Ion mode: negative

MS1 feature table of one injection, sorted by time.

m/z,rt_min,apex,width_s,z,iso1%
273.041,5.58,1.5e6,14,-,-
340.213,5.58,1.4e6,5,-,-
359.208,5.58,1.4e6,8,-,-
463.210,5.58,1.3e6,4,-,-
294.146,5.58,1.1e6,2,-,-
142.087,5.58,1.1e6,5,-,-
217.108,5.58,1.0e6,11,-,-
156.102,5.58,9.6e5,21,-,-
279.125,5.58,9.2e5,5,-,-
222.113,5.59,5.6e6,3,-,-
397.221,5.59,3.7e6,5,1,23
171.102,5.59,3.3e6,3,-,-
365.210,5.59,3.2e6,4,-,-
354.203,5.59,3.2e6,11,-,-
636.360,5.59,3.1e6,2,1,43
346.232,5.59,3.0e6,10,-,-
227.046,5.59,3.0e6,21,-,-
178.123,5.59,2.4e6,2,-,-
306.171,5.59,2.3e6,2,-,-
288.124,5.59,1.5e6,5,-,-
350.172,5.59,1.5e6,2,-,-
660.361,5.59,1.5e6,2,-,-
681.455,5.59,1.4e6,2,-,-
373.177,5.59,1.4e6,3,-,-
143.107,5.59,1.3e6,2,-,-
413.218,5.59,1.2e6,4,-,-
399.238,5.59,1.1e6,5,-,-
296.130,5.59,1.1e6,2,-,-
392.229,5.59,1.0e6,4,-,-
354.110,5.59,1.0e6,3,-,-
436.246,5.59,1.0e6,3,-,-
172.080,5.59,9.7e5,2,-,-
82.308,5.59,9.6e5,2,-,-
323.162,5.59,9.3e5,6,-,-
298.130,5.59,9.2e5,14,-,-
373.260,5.60,5.1e6,8,-,-
324.218,5.60,3.4e6,2,-,-
327.193,5.60,1.7e6,4,-,-
239.129,5.60,1.1e6,10,-,-
338.197,5.60,9.7e5,3,-,-
342.228,5.60,8.7e5,6,-,-
367.210,5.60,8.4e5,6,-,-
228.160,5.60,6.7e6,3,-,-
476.302,5.60,6.0e6,3,1,30
211.097,5.60,4.9e6,2,-,-
307.166,5.60,3.8e6,3,-,-
412.270,5.60,2.7e6,3,-,-
369.228,5.60,2.3e6,4,-,-
319.167,5.60,1.9e6,4,-,-
283.192,5.60,1.8e6,6,-,-
322.202,5.60,1.7e6,2,-,-
311.186,5.60,1.6e6,3,-,-
435.286,5.60,1.4e6,3,-,-
257.151,5.60,1.4e6,3,-,-
337.177,5.60,1.3e6,7,-,-
368.244,5.60,1.2e6,6,-,-
302.140,5.60,1.2e6,7,-,-
345.192,5.60,9.0e5,2,-,-
344.217,5.60,8.8e5,13,-,-
298.166,5.60,8.3e5,2,-,-
276.124,5.61,6.1e6,2,-,-
232.134,5.61,5.5e6,2,-,-
357.265,5.61,3.8e6,8,-,-
273.207,5.61,3.4e6,3,-,-
325.202,5.61,3.3e6,5,-,-
359.281,5.61,3.1e6,2,1,29
339.192,5.61,2.8e6,3,-,-
465.227,5.61,2.7e6,2,-,-
382.260,5.61,2.6e6,3,-,-
662.375,5.61,2.5e6,2,-,-
180.102,5.61,2.2e6,2,-,-
308.161,5.61,1.7e6,4,-,-
308.198,5.61,1.5e6,3,-,-
258.179,5.61,1.5e6,4,-,-
167.143,5.61,1.3e6,2,-,-
368.125,5.61,1.3e6,4,-,-
266.140,5.61,1.3e6,2,-,-
303.041,5.61,1.1e6,17,-,-
315.218,5.61,1.1e6,7,-,-
349.202,5.61,9.6e5,6,-,-
347.187,5.61,9.4e5,2,-,-
263.083,5.61,9.2e5,20,-,-
473.276,5.61,8.5e5,5,-,-
173.118,5.62,1.7e6,5,-,-
299.187,5.62,1.5e6,11,-,-
475.291,5.62,1.3e6,4,-,-
249.117,5.62,1.2e6,4,-,-
437.220,5.62,1.1e6,2,-,-
170.061,5.62,9.8e5,3,-,-
351.216,5.62,9.1e5,6,-,-
315.051,5.62,9.0e5,21,-,-
387.192,5.62,8.4e5,2,-,-
169.123,5.62,8.4e5,3,-,-
370.260,5.63,6.7e6,3,-,-
341.208,5.63,6.2e6,2,-,-
371.244,5.63,5.7e6,4,1,22
321.182,5.63,5.2e6,3,-,-
391.190,5.63,4.1e6,3,-,-
224.012,5.63,3.7e6,2,-,-
367.166,5.63,2.2e6,2,-,-
386.292,5.63,1.3e6,4,-,-
298.085,5.63,1.2e6,2,-,-
355.166,5.63,1.0e6,3,-,-
187.133,5.64,6.7e6,3,-,-
333.182,5.64,3.4e6,3,-,-
255.233,5.64,2.4e6,2,-,-
776.457,5.64,2.1e6,2,-,-
185.118,5.64,2.0e6,3,-,-
274.149,5.64,1.6e6,2,-,-
276.161,5.64,1.6e6,1,-,-
240.160,5.64,1.3e6,2,-,-
243.160,5.64,1.3e6,3,-,-
384.276,5.64,6.7e6,3,1,21
259.192,5.64,6.2e6,4,1,19
377.200,5.64,1.6e6,6,-,-
322.214,5.64,1.1e6,4,-,-
329.187,5.64,9.9e5,3,-,-
487.195,5.65,3.9e6,3,1,18
207.139,5.65,3.3e6,2,-,-
467.242,5.65,2.5e6,5,1,23
221.155,5.65,1.4e6,2,-,-
383.244,5.65,1.4e6,4,-,-
236.105,5.65,1.2e6,2,-,-
393.206,5.66,4.1e6,2,1,23
293.176,5.66,4.1e6,3,-,-
334.202,5.66,3.4e6,2,-,-
272.187,5.66,2.8e6,2,-,-
501.307,5.66,2.4e6,3,-,-
355.224,5.66,2.3e6,2,-,-
293.212,5.66,1.2e6,6,-,-
223.170,5.66,1.1e6,2,-,-
328.249,5.66,8.4e5,3,-,-
457.311,5.67,5.2e6,2,1,35
325.185,5.67,5.1e6,20,-,-
267.160,5.67,1.9e6,3,-,-
372.276,5.67,1.5e6,3,-,-
416.302,5.67,1.3e6,2,-,-
424.307,5.67,1.2e6,2,-,-
236.092,5.67,1.1e6,12,-,-
301.238,5.67,1.1e6,3,-,-
242.176,5.68,5.4e6,4,1,13
379.216,5.68,4.1e6,3,1,21
339.200,5.68,3.4e6,14,1,22
385.260,5.68,3.4e6,3,-,-
178.050,5.68,2.8e6,23,-,-
213.149,5.68,2.7e6,3,-,-
265.148,5.68,2.3e6,16,-,-
194.082,5.68,2.2e6,6,-,-
183.138,5.68,2.2e6,2,-,-
297.153,5.68,2.2e6,18,-,-
256.134,5.68,1.9e6,2,-,-
476.278,5.68,1.8e6,9,-,-
353.233,5.68,1.7e6,5,-,-
251.165,5.68,1.4e6,2,-,-
142.065,5.68,1.1e6,11,-,-
426.323,5.69,2.2e6,2,-,-
316.192,5.69,1.8e6,2,-,-
193.086,5.69,1.2e6,4,-,-
413.164,5.69,9.0e5,2,-,-
412.156,5.69,8.8e5,6,-,-
295.228,5.69,4.7e6,3,1,23
282.208,5.69,1.6e6,2,-,-
326.188,5.69,1.0e6,12,-,-
299.020,5.70,4.9e6,10,-,-
375.184,5.70,4.8e6,8,1,23
239.165,5.70,2.4e6,3,-,-
429.158,5.70,1.9e6,16,-,-
885.550,5.70,1.1e6,7,1,40
327.181,5.70,1.1e6,3,-,-
270.208,5.71,1.6e6,2,-,-
233.155,5.71,1.0e6,2,-,-
564.413,5.72,1.7e6,2,-,-
284.223,5.73,4.1e6,2,1,23
142.928,5.73,9.6e5,16,-,-
221.155,5.73,8.6e5,2,-,-
134.894,5.74,2.7e6,16,-,-
145.923,5.74,1.9e6,21,-,-
250.145,5.74,1.4e6,2,-,-
136.891,5.74,8.9e5,16,-,-
443.301,5.75,2.7e6,3,-,-
373.179,5.75,1.7e6,3,-,-
158.967,5.75,1.1e6,2,-,-
118.926,5.77,3.1e6,70,-,-
207.931,5.77,1.7e6,12,-,-
158.967,5.78,2.5e6,5,-,-
145.930,5.78,2.2e6,22,-,-
231.932,5.78,1.2e6,28,-,-
146.938,5.78,1.1e6,16,-,-
115.915,5.78,1.1e6,8,-,-
190.928,5.79,1.4e6,27,-,-
467.055,5.79,1.3e6,12,1,39
192.928,5.79,1.3e6,15,-,-
428.150,5.79,9.8e5,8,-,-
352.854,5.80,1.3e6,9,-,-
247.983,5.80,1.2e6,11,-,-
103.919,5.80,9.3e5,13,-,-
173.926,5.81,1.1e6,14,-,-
271.228,5.81,1.2e6,3,-,-
375.196,5.82,2.0e6,3,-,-
233.931,5.82,1.1e6,12,-,-
437.221,5.84,2.0e6,4,1,19
158.968,5.84,2.0e6,3,-,-
200.859,5.85,2.3e6,13,-,-
258.901,5.85,1.5e6,13,-,-
283.068,5.85,1.5e6,4,-,-
158.968,5.86,2.4e6,7,-,-
187.978,5.86,1.2e6,17,-,-
291.070,5.89,4.8e6,4,1,19
345.178,5.93,9.9e5,10,-,-
82.029,5.97,1.2e6,72,-,-
492.273,5.97,2.4e6,10,1,25
544.225,5.97,1.1e6,13,-,-
237.088,5.97,8.4e5,14,-,-
525.231,6.02,1.5e6,14,-,-
414.980,6.02,1.2e6,21,-,-
208.069,6.02,1.2e6,53,-,-
262.145,6.02,1.0e6,21,-,-
435.102,6.02,2.3e6,12,1,29
303.963,6.02,1.6e6,18,-,-
211.072,6.02,1.1e6,17,-,-
95.916,6.02,1.0e6,3,-,-
312.226,6.02,1.0e6,23,-,-
118.923,6.03,2.1e6,40,-,-
285.207,6.05,9.6e5,16,-,-
221.082,6.06,8.4e5,37,-,-
414.286,6.07,9.5e5,17,-,-
396.969,6.08,9.1e5,13,-,-
412.964,6.09,1.8e6,16,-,-
158.968,6.09,1.4e6,13,-,-
342.167,6.09,1.1e6,18,-,-
388.173,6.09,9.6e5,15,-,-
151.003,6.10,8.7e5,26,-,-
229.119,6.10,1.1e6,19,-,-
524.247,6.14,1.0e6,14,-,-
580.310,6.14,9.9e5,17,-,-
316.948,6.18,9.3e5,14,-,-
435.188,6.18,8.6e5,16,-,-
269.131,6.18,4.5e6,7,1,20
397.221,6.18,3.5e6,24,-,-
309.174,6.20,2.2e6,6,-,-
277.119,6.21,9.0e5,23,-,-
353.201,6.22,1.0e6,5,-,-
248.961,6.23,2.0e6,15,-,-
271.070,6.23,1.4e6,30,-,-
180.972,6.24,2.3e6,20,-,-
166.050,6.24,1.3e6,54,-,-
586.285,6.25,8.5e5,11,-,-
288.060,6.26,1.4e6,48,-,-
406.162,6.26,1.2e6,11,-,-
158.967,6.27,1.2e6,7,-,-
259.130,6.27,9.6e5,30,-,-
474.263,6.27,9.5e5,7,-,-
188.092,6.27,1.6e6,15,-,-
239.092,6.27,1.1e6,16,-,-
293.180,6.29,3.3e6,10,-,-
313.165,6.30,1.1e6,8,-,-
117.055,6.31,4.4e6,46,-,-
180.066,6.31,1.6e6,54,-,-
330.167,6.31,9.5e5,15,-,-
241.083,6.32,1.2e6,16,-,-
216.051,6.32,1.2e6,33,-,-
318.167,6.33,1.0e6,27,-,-
316.188,6.33,8.7e5,12,-,-
326.188,6.34,5.2e6,9,1,12
217.017,6.34,2.1e6,21,-,-
332.183,6.34,1.5e6,16,-,-
327.180,6.34,1.1e6,11,-,-
226.963,6.37,1.3e6,43,-,-
550.215,6.41,2.0e6,14,-,-
475.204,6.41,1.2e6,14,-,-
158.968,6.44,2.1e6,15,-,-
517.215,6.44,2.0e6,12,1,25
318.995,6.44,1.3e6,20,-,-
476.278,6.47,3.9e6,13,1,27
486.286,6.47,1.2e6,9,-,-
416.131,6.49,5.9e6,22,-,-
485.282,6.49,3.7e6,9,-,-
326.125,6.49,1.2e6,19,-,-
143.024,6.50,2.4e6,43,-,-
232.059,6.50,1.7e6,26,-,-
357.080,6.50,1.5e6,15,-,-
523.252,6.50,1.2e6,25,-,-
293.076,6.50,9.0e5,24,-,-
226.018,6.51,9.0e5,21,-,-
147.065,6.51,5.3e6,22,-,-
417.135,6.51,1.2e6,19,-,-
138.019,6.51,1.1e6,55,-,-
442.231,6.53,1.7e6,15,-,-
226.091,6.54,1.1e6,18,-,-
426.235,6.58,1.9e6,12,-,-
181.050,6.59,5.6e6,52,-,-
395.262,6.60,1.1e6,13,-,-
209.081,6.60,8.6e5,53,-,-
115.915,6.61,9.5e5,20,-,-
177.019,6.63,2.6e6,34,-,-
473.282,6.64,1.2e6,8,-,-
409.278,6.65,1.5e6,15,-,-
213.088,6.73,1.1e6,22,-,-
137.024,6.74,3.5e6,48,1,11
218.103,6.75,2.9e6,19,-,-
209.094,6.76,2.2e6,55,-,-
318.029,6.76,8.6e5,15,-,-
185.028,6.76,1.3e6,45,-,-
423.294,6.80,1.5e6,14,-,-
229.156,6.80,2.0e6,21,-,-
227.140,6.82,1.8e6,27,-,-
574.336,6.82,1.7e6,8,1,29
503.287,6.83,1.3e6,13,-,-
672.336,6.84,3.8e6,3,1,30
660.311,6.84,9.7e5,4,1,44
558.278,6.85,2.0e6,2,-,-
447.192,6.85,1.6e6,2,-,-
551.320,6.85,1.2e6,5,-,-
548.247,6.85,9.2e5,3,-,-
560.277,6.86,4.1e6,7,1,29
344.183,6.86,4.1e6,3,-,-
489.272,6.86,3.7e6,11,1,27
553.230,6.86,3.0e6,4,1,31
602.283,6.86,3.0e6,3,1,33
749.351,6.86,2.2e6,8,1,38
187.108,6.86,1.8e6,20,-,-
657.325,6.86,1.6e6,9,1,31
483.155,6.86,1.4e6,2,-,-
330.204,6.86,1.3e6,5,-,-
484.278,6.86,1.1e6,2,-,-
445.230,6.86,1.1e6,2,-,-
682.378,6.86,1.1e6,6,-,-
650.388,6.86,1.0e6,6,-,-
391.209,6.86,9.9e5,3,-,-
387.225,6.86,9.9e5,2,-,-
221.093,6.86,9.0e5,7,-,-
576.234,6.86,8.3e5,3,-,-
383.230,6.87,5.1e6,4,1,15
528.283,6.87,5.0e6,15,-,-
523.216,6.87,3.4e6,3,1,31
489.236,6.87,3.4e6,5,1,30
374.157,6.87,3.2e6,3,-,-
358.198,6.87,3.1e6,2,-,-
643.313,6.87,2.5e6,8,1,28
417.218,6.87,2.5e6,5,1,21
459.228,6.87,2.5e6,10,1,25
286.177,6.87,2.4e6,5,-,-
425.241,6.87,2.3e6,7,1,18
245.114,6.87,2.3e6,4,-,-
545.282,6.87,2.0e6,3,1,26
756.394,6.87,1.9e6,7,1,44
316.151,6.87,1.7e6,3,-,-
887.467,6.87,1.4e6,3,1,44
210.044,6.87,1.3e6,5,-,-
386.103,6.87,1.3e6,3,-,-
544.244,6.87,1.2e6,3,-,-
505.197,6.87,1.2e6,3,-,-
517.143,6.87,1.0e6,5,-,-
501.256,6.87,9.8e5,2,-,-
372.214,6.87,9.8e5,5,-,-
415.220,6.87,9.3e5,2,-,-
320.162,6.87,8.9e5,2,-,-
330.167,6.87,8.6e5,3,-,-
191.019,6.88,3.3e6,5,-,-
550.361,6.88,1.7e6,3,1,35
284.125,6.88,1.6e6,5,-,-
301.141,6.88,1.5e6,4,-,-
427.097,6.88,1.3e6,5,-,-
291.146,6.88,1.1e6,5,-,-
149.008,6.88,1.0e6,6,-,-
244.029,6.88,1.0e6,5,-,-
499.205,6.88,4.9e6,5,1,21
612.289,6.88,3.3e6,4,1,32
356.146,6.88,2.5e6,5,-,-
300.018,6.88,2.2e6,7,-,-
383.059,6.88,2.0e6,4,-,-
347.038,6.88,2.0e6,3,-,-
345.130,6.88,1.2e6,4,-,-
793.410,6.88,1.2e6,3,1,47
287.125,6.88,1.0e6,5,-,-
375.141,6.88,1.0e6,4,-,-
443.178,6.89,2.6e6,5,-,-
158.967,6.89,1.5e6,5,-,-
329.136,6.89,1.3e6,5,-,-
655.258,6.89,1.2e6,5,-,-
625.302,6.89,9.5e5,4,-,-
588.198,6.89,8.3e5,4,-,-
175.061,6.90,5.3e6,6,1,10
453.199,6.90,4.3e6,5,1,26
370.162,6.90,3.3e6,4,-,-
246.044,6.90,2.9e6,4,-,-
244.083,6.90,2.6e6,5,-,-
343.151,6.90,2.4e6,5,-,-
312.157,6.90,1.3e6,6,-,-
230.103,6.90,1.1e6,6,-,-
441.199,6.90,1.1e6,5,-,-
387.109,6.90,9.7e5,6,-,-
271.130,6.90,9.4e5,5,-,-
259.076,6.91,5.7e6,5,-,-
395.194,6.91,4.6e6,5,1,21
494.262,6.91,4.0e6,25,-,-
153.019,6.91,3.7e6,10,-,-
326.172,6.91,3.4e6,5,-,-
516.183,6.91,2.6e6,5,1,30
197.129,6.91,2.6e6,4,-,-
